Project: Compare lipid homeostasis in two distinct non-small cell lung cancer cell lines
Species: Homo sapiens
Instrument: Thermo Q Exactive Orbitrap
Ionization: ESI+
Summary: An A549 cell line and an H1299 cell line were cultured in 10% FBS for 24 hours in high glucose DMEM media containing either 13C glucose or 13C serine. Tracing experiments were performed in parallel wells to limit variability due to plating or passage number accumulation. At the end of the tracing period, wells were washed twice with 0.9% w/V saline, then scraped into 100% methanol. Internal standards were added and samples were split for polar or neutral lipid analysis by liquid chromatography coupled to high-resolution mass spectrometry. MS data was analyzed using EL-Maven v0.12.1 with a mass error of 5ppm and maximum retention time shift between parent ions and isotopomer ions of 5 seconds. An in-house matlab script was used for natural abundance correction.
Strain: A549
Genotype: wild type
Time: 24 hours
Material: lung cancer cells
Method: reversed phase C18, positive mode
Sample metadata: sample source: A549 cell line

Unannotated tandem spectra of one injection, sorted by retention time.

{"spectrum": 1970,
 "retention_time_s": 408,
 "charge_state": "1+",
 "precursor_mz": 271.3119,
 "m_z": [91.9979,101.9394,130.1586,137.9882,172.1153,178.8596,271.3119],
 "intensity": [12,7,51,6,11,7,100]}

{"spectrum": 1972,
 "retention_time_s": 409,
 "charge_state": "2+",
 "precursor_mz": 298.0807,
 "m_z": [91.0570,267.9984,282.0503,284.0304,300.0614],
 "intensity": [2,3,10,21,100]}

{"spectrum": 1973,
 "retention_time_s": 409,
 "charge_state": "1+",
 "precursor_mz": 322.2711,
 "m_z": [52.5826,59.3377,67.6703,73.3854,94.5238,123.0583,149.7450,305.5958,322.2708],
 "intensity": [6,7,6,6,7,7,7,8,100]}

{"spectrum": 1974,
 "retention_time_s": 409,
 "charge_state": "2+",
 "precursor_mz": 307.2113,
 "m_z": [56.0496,67.0541,79.0541,81.0697,93.0697,95.0853,121.1010,259.3118,271.3116,289.3222],
 "intensity": [8,4,2,4,3,4,2,18,13,100]}

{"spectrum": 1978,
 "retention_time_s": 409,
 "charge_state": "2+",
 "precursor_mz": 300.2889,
 "m_z": [56.0496,57.0699,67.0542,69.0698,79.0540,81.0696,83.0854,93.0698,95.0854,174.5232,186.6819,252.2684,264.2685,273.2218,282.2784,284.0517,286.0275,302.0590],
 "intensity": [7,6,6,5,4,5,4,5,4,4,3,23,13,3,100,6,8,70]}

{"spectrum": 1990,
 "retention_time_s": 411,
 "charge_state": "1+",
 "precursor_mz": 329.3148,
 "m_z": [50.9403,62.9576,98.9839,128.9547,255.1200,272.8141,329.3147],
 "intensity": [1,1,5,1,1,1,100]}

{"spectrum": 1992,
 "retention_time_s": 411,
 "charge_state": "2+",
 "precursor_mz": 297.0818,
 "m_z": [73.0466,91.0572,225.0421,266.9983,281.0501,283.0297,299.0608],
 "intensity": [2,3,3,4,11,19,100]}

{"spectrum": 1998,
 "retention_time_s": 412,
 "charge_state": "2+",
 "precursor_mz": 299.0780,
 "m_z": [91.0573,227.0385,267.0169,268.9962,283.0481,285.0276,301.0587],
 "intensity": [3,2,2,4,11,19,100]}

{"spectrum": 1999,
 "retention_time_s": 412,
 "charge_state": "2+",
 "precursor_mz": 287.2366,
 "m_z": [107.0856,109.1011,119.0850,121.1012,123.1165,133.1009,135.1166,147.1172,159.1164,161.1321,171.1160,173.1320,217.1579,227.1791,229.1940,243.2103,269.2258,287.2363],
 "intensity": [15,26,16,33,24,10,17,14,14,23,11,11,10,14,14,24,50,100]}

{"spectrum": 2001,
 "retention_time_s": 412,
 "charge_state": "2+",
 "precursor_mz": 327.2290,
 "m_z": [57.0700,59.3328,77.0053,77.5600,77.6632,79.7853,87.2641,95.0158,98.9839,119.9815,121.0627,148.2190,174.9925,180.0961,189.4314,241.9023,243.3833,327.2289],
 "intensity": [3,2,10,3,2,2,3,29,49,3,3,3,3,3,3,3,3,100]}

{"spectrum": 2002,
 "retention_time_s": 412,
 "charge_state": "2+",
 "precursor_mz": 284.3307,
 "m_z": [50.1984,60.0808,60.4503,65.0189,89.0285,101.6632,129.7716,164.9200,217.0238,284.3302,286.0279,302.0590,309.9101],
 "intensity": [1,3,1,1,1,2,1,12,1,100,6,22,1]}

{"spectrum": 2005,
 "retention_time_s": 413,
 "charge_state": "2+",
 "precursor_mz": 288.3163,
 "m_z": [55.0543,56.0496,81.0697,83.0854,88.0754,93.0697,95.0854,106.0861,109.1010,110.1048,121.1011,135.1167,200.1518,244.2137,258.3055,270.2285,270.3063,288.3163],
 "intensity": [4,7,6,4,7,4,8,9,8,5,8,4,4,9,17,11,15,100]}

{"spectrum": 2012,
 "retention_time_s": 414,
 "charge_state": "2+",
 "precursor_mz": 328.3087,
 "m_z": [50.8530,54.1789,69.3193,74.6335,77.0050,95.0158,98.0762,98.5081,98.9841,112.3335,154.7197,174.8944,227.4096,328.3092],
 "intensity": [7,8,10,9,13,20,10,9,10,10,12,11,10,100]}

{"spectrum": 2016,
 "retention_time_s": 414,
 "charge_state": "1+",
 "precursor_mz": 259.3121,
 "m_z": [56.0495,67.9623,109.1001,160.0002,164.9205,190.2420,250.0749,259.3122],
 "intensity": [64,36,46,30,41,31,34,100]}

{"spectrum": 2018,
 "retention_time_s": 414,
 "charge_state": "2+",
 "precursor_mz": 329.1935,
 "m_z": [51.5761,61.2100,71.6977,82.7573,85.8612,98.9839,103.3917,113.6572,123.0416,130.9591,150.1676,154.6413,164.9202,174.5289,181.0837,197.0787,255.1170,329.1936],
 "intensity": [5,6,6,7,6,100,6,6,7,7,7,6,13,8,9,7,7,15]}

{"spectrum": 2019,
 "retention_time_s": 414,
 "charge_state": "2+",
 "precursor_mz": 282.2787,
 "m_z": [73.0465,91.0571,252.2682,264.2685,266.0209,267.9988,282.2785,284.0302,300.0615],
 "intensity": [2,2,2,2,2,5,13,25,100]}

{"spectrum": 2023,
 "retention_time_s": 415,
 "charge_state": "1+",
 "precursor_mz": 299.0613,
 "m_z": [73.0468,91.0571,93.0540,107.1168,164.9202,227.0403,268.9957,283.0476,284.0294,285.0273,299.0618],
 "intensity": [12,15,5,5,5,12,18,47,6,100,30]}

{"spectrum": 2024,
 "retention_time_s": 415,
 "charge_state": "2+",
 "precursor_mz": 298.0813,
 "m_z": [226.0427,267.9983,282.0502,284.0303,300.0615],
 "intensity": [2,3,10,21,100]}

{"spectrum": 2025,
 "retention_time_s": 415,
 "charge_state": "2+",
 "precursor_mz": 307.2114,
 "m_z": [56.0497,67.0541,81.0697,93.0697,95.0853,107.0854,109.1009,121.1009,149.0230,164.9201,259.3119,271.3118,289.3224],
 "intensity": [6,3,4,2,4,2,2,2,2,9,19,13,100]}

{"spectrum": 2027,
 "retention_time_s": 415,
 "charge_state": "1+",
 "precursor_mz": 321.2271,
 "m_z": [58.3074,70.6452,98.9839,103.9705,104.9923,106.8288,112.4255,114.3687,119.1917,168.6735,198.7356],
 "intensity": [54,53,100,51,75,76,58,58,53,57,58]}

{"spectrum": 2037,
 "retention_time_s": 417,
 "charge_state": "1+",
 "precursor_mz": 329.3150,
 "m_z": [98.9840,123.0415,129.0181,164.9199,197.0775,255.1200,329.3145],
 "intensity": [21,1,3,4,2,2,100]}

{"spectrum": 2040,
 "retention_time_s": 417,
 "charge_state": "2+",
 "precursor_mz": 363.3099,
 "m_z": [57.0700,61.4004,69.0699,71.0854,81.7297,85.1011,89.0595,91.4302,92.5651,104.9920,133.0859,149.0232,157.7340,177.1109,195.1230],
 "intensity": [65,4,6,28,4,20,100,4,4,8,23,37,5,7,12]}

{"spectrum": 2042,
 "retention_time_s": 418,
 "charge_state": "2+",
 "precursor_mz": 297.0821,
 "m_z": [73.0467,91.0572,225.0427,266.9981,281.0501,283.0299,299.0609],
 "intensity": [2,3,2,3,10,19,100]}

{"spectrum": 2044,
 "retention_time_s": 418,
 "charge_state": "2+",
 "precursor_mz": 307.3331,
 "m_z": [56.0496,67.0544,69.0699,79.0544,81.0698,82.0651,83.0859,93.0695,95.0854,107.0853,109.1010,121.1011,164.9202,171.0140,259.3115,271.3117,289.3222],
 "intensity": [7,3,3,2,3,2,2,4,5,2,2,3,13,3,18,14,100]}

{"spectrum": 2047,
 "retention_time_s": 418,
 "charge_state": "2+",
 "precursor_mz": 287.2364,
 "m_z": [107.0849,109.1010,121.1012,123.1166,135.1165,147.1162,159.1166,161.1322,173.1321,185.1323,187.1478,213.1626,217.1579,227.1790,229.1947,243.2103,269.2255,287.2362],
 "intensity": [11,19,20,16,12,11,9,17,10,10,11,9,10,13,10,17,43,100]}

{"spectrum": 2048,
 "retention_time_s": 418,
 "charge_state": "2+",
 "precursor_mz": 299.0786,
 "m_z": [91.0573,267.0150,268.9953,283.0488,285.0273,301.0587],
 "intensity": [3,2,4,8,18,100]}

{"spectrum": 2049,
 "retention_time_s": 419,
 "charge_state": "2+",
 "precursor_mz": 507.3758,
 "m_z": [60.0806,66.7617,80.9484,86.0962,99.8097,104.1067,124.9996,151.0590,164.9201,184.0730,185.0747,295.6610,306.8485,341.9532,366.2975,397.6671,489.3621,507.3750],
 "intensity": [3,3,4,11,3,65,7,3,24,100,4,3,3,3,7,4,5,11]}

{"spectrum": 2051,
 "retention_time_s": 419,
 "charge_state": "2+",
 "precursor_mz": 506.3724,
 "m_z": [51.5084,60.0617,60.3774,63.1899,67.5253,81.5727,86.0962,91.4824,98.2434,104.1067,105.1107,184.0729,185.0770,248.6971,305.7259,323.3041,405.7965,506.3727],
 "intensity": [4,4,4,3,4,5,13,4,4,69,5,100,8,4,4,5,5,11]}

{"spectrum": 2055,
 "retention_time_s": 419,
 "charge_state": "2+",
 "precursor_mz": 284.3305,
 "m_z": [54.1536,57.0702,59.7334,60.0809,77.4631,89.6767,91.9914,94.5611,147.5180,164.9206,165.8503,215.2962,223.9183,232.3112,284.3301,286.0280,302.0589],
 "intensity": [1,1,1,2,1,1,1,1,1,9,1,1,1,1,100,3,14]}

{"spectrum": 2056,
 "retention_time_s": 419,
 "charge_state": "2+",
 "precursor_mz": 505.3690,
 "m_z": [51.4749,60.3817,68.2495,77.3627,77.3679,79.9358,86.0962,91.9922,104.1068,105.1103,124.3333,124.9993,184.0730,185.0769,272.0301,364.2921,487.3630,505.3692],
 "intensity": [3,3,4,3,3,3,11,6,68,4,5,4,100,5,4,4,6,10]}

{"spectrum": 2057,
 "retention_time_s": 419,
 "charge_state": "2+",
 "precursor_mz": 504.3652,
 "m_z": [54.3777,60.0808,67.0542,75.6223,86.0960,95.0857,104.1068,150.2047,174.1282,184.0730,363.2867,486.3575,504.3632],
 "intensity": [3,4,6,4,12,5,66,4,4,100,22,5,12]}

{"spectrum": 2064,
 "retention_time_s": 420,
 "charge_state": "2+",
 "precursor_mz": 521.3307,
 "m_z": [77.4022,86.0961,104.1067,114.7197,121.2104,146.9812,156.9820,214.1989,241.1025,272.6911,291.8720,316.2824,462.2570,502.6576,521.3347],
 "intensity": [5,18,95,5,4,27,5,5,5,6,5,17,100,6,8]}

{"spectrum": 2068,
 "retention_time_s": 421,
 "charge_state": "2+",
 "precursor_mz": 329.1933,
 "m_z": [54.2440,63.0501,77.5947,83.1300,98.9840,123.0415,129.0179,135.1266,164.9204,174.9918,181.0826,197.0777,255.1175,286.7856,329.1936],
 "intensity": [4,4,7,5,100,9,7,5,8,10,9,10,9,5,22]}

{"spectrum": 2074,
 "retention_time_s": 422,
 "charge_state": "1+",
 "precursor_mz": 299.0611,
 "m_z": [51.9713,62.9818,73.0468,80.9474,91.0568,141.0379,188.8655,191.9931,225.0414,227.0398,240.9059,268.9963,283.0491,284.0288,285.0273,299.0602],
 "intensity": [4,7,9,5,8,6,5,5,6,5,6,21,40,5,100,28]}

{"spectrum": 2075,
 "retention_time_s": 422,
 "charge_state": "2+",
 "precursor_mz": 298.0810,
 "m_z": [267.9984,282.0509,283.0290,284.0302,300.0615],
 "intensity": [3,11,2,18,100]}

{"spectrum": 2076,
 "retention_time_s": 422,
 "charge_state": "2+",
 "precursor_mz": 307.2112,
 "m_z": [56.0496,67.0542,69.0698,79.0541,81.0699,82.0650,83.0855,86.0600,93.0699,95.0854,107.0853,121.1009,164.9203,171.0131,239.1122,259.3118,271.3120,289.3223],
 "intensity": [7,4,2,3,4,2,3,2,3,4,2,2,25,8,2,18,13,100]}

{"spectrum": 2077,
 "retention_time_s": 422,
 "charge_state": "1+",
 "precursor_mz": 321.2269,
 "m_z": [80.9478,98.9835,104.9923,243.7245],
 "intensity": [74,100,72,90]}

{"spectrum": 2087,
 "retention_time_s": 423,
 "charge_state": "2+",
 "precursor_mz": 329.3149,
 "m_z": [75.7397,85.7721,98.9840,106.5504,164.9198,176.9883,183.0622,184.3295,214.3947,224.8262,244.1224,255.1184,276.8062,309.8680,329.3149],
 "intensity": [2,3,42,4,6,3,4,3,3,3,3,4,3,4,100]}

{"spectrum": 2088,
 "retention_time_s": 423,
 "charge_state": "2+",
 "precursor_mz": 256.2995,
 "m_z": [50.4165,52.8190,60.0810,89.6340,120.8512,175.3507,194.7265,242.0809,256.2991],
 "intensity": [1,1,2,2,2,2,2,2,100]}

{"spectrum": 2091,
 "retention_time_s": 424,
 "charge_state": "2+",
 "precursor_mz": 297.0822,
 "m_z": [91.0574,225.0423,266.9983,281.0503,283.0298,299.0609],
 "intensity": [3,2,3,9,18,100]}

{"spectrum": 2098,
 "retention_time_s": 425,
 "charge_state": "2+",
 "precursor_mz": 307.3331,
 "m_z": [56.0496,67.0542,69.0697,81.0699,83.0853,93.0698,93.2117,95.0854,98.5128,107.0854,109.1007,121.1009,164.9201,171.0133,239.1117,259.3123,271.3109,289.3223],
 "intensity": [8,5,3,4,5,3,2,5,2,2,5,4,36,10,3,21,12,100]}

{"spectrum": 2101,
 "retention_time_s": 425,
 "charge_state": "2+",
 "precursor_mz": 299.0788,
 "m_z": [91.0572,268.9972,283.0488,285.0274,301.0587],
 "intensity": [2,4,9,21,100]}

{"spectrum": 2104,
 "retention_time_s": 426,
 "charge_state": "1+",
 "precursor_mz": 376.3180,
 "m_z": [89.1242,141.9561,188.9566,376.3180],
 "intensity": [6,6,7,100]}

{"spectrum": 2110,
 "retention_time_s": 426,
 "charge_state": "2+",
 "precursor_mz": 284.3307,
 "m_z": [53.8754,57.4247,59.9688,60.0809,68.8328,80.3174,103.3014,123.3781,142.7149,164.9202,272.1436,272.4127,284.3304,286.0273,297.3197,302.0599],
 "intensity": [2,1,1,3,2,1,2,2,2,20,2,2,100,5,2,20]}

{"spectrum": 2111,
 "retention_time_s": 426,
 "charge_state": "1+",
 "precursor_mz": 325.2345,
 "m_z": [53.0282,57.0698,82.8816,89.0638,101.0593,111.0441,133.1714,183.1526,223.0742,287.2955,325.2328],
 "intensity": [19,22,22,22,33,27,24,23,36,30,100]}

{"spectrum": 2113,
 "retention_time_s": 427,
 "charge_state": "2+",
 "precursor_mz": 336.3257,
 "m_z": [57.0700,67.0542,69.0698,71.0853,81.0696,83.0852,85.1011,89.0597,95.0853,97.1010,109.1011,111.1163,121.1010,123.1167,135.1168,301.2859,319.2988,336.3246],
 "intensity": [30,30,47,37,81,73,30,94,100,73,58,31,27,25,36,33,66,44]}

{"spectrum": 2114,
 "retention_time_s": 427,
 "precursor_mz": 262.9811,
 "m_z": [263.0808,263.1615,263.2357,356.1852,356.5774,383.9679,403.3281,471.6805,485.1380,508.5238,525.7076,1482.6681,2526.7363],
 "intensity": [100,14,33,22,16,13,13,17,17,16,17,19,26]}

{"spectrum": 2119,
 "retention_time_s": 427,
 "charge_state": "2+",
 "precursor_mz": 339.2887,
 "m_z": [55.0543,57.0700,60.4667,63.1943,69.0697,83.0856,86.8892,95.0853,97.1012,109.1012,121.1007,137.8759,164.9211,174.6223,214.9867,215.6023,339.2896,342.5352],
 "intensity": [41,49,28,26,62,83,31,66,56,48,37,30,44,36,35,43,100,35]}

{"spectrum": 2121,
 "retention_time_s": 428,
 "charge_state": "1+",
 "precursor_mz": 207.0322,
 "m_z": [53.9227,60.0557,62.9817,64.9775,81.0699,91.0540,182.1629,207.0310],
 "intensity": [36,100,45,56,43,56,44,91]}

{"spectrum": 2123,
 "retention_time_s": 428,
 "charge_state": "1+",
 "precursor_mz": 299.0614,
 "m_z": [57.0701,73.0469,91.0571,132.1125,227.0399,268.9959,283.0482,285.0277,299.0619],
 "intensity": [5,7,11,5,10,11,47,100,31]}

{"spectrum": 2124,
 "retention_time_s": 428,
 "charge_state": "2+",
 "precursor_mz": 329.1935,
 "m_z": [50.0292,65.8476,98.9840,121.0531,125.6022,142.0225,164.9205,174.9924,183.0621,197.0784,255.1199,329.1939],
 "intensity": [5,5,100,5,5,6,12,9,8,8,9,21]}

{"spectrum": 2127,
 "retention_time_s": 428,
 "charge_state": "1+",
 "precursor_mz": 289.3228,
 "m_z": [56.0495,81.0696,137.0078,153.0031,155.0188,171.0137,221.1019,223.1182,239.1123,259.3119,271.3115,289.3224],
 "intensity": [3,2,4,21,22,100,2,5,11,7,5,39]}

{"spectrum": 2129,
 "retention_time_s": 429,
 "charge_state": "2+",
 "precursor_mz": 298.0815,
 "m_z": [267.9988,282.0510,283.0289,284.0305,300.0616],
 "intensity": [4,11,2,18,100]}

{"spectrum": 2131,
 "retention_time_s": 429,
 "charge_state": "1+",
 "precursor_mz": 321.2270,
 "m_z": [53.9403,98.9841,120.9433,149.0231],
 "intensity": [41,100,40,96]}

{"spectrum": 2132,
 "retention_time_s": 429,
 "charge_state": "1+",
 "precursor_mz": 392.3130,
 "m_z": [81.0184,94.0262,137.8297,151.8549,164.9203,262.1774,276.1933,333.0250],
 "intensity": [24,11,8,7,17,100,12,8]}

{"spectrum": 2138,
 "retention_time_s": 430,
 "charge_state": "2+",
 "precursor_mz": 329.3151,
 "m_z": [53.9167,56.9465,60.2122,70.1205,79.5911,82.7580,89.1173,96.3308,98.9841,102.6619,128.9531,164.9206,174.9926,181.0826,255.1203,329.3148],
 "intensity": [4,4,5,5,5,4,4,5,79,5,5,10,6,10,8,100]}

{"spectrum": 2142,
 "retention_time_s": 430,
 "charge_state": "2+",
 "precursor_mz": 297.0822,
 "m_z": [73.0467,91.0573,225.0423,266.9983,281.0500,283.0298,299.0610],
 "intensity": [2,3,2,4,9,20,100]}

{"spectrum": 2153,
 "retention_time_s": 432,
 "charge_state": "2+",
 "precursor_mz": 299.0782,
 "m_z": [91.0573,227.0399,268.9953,283.0479,285.0271,301.0584],
 "intensity": [2,2,3,10,20,100]}

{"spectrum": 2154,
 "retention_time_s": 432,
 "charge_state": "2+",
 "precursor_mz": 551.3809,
 "m_z": [56.9055,58.6038,73.0060,86.0962,104.1068,105.0003,115.8619,116.5130,129.9892,146.9816,184.0734,185.0765,225.6186,307.3150,346.3308,351.8194,356.9825,492.3076],
 "intensity": [4,4,4,27,76,4,5,4,4,17,100,19,5,5,8,5,6,72]}

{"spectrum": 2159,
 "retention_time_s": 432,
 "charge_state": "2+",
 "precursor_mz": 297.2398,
 "m_z": [73.0466,91.0574,225.0422,266.9983,281.0502,283.0297,297.2404,299.0609],
 "intensity": [2,3,3,4,9,19,2,100]}
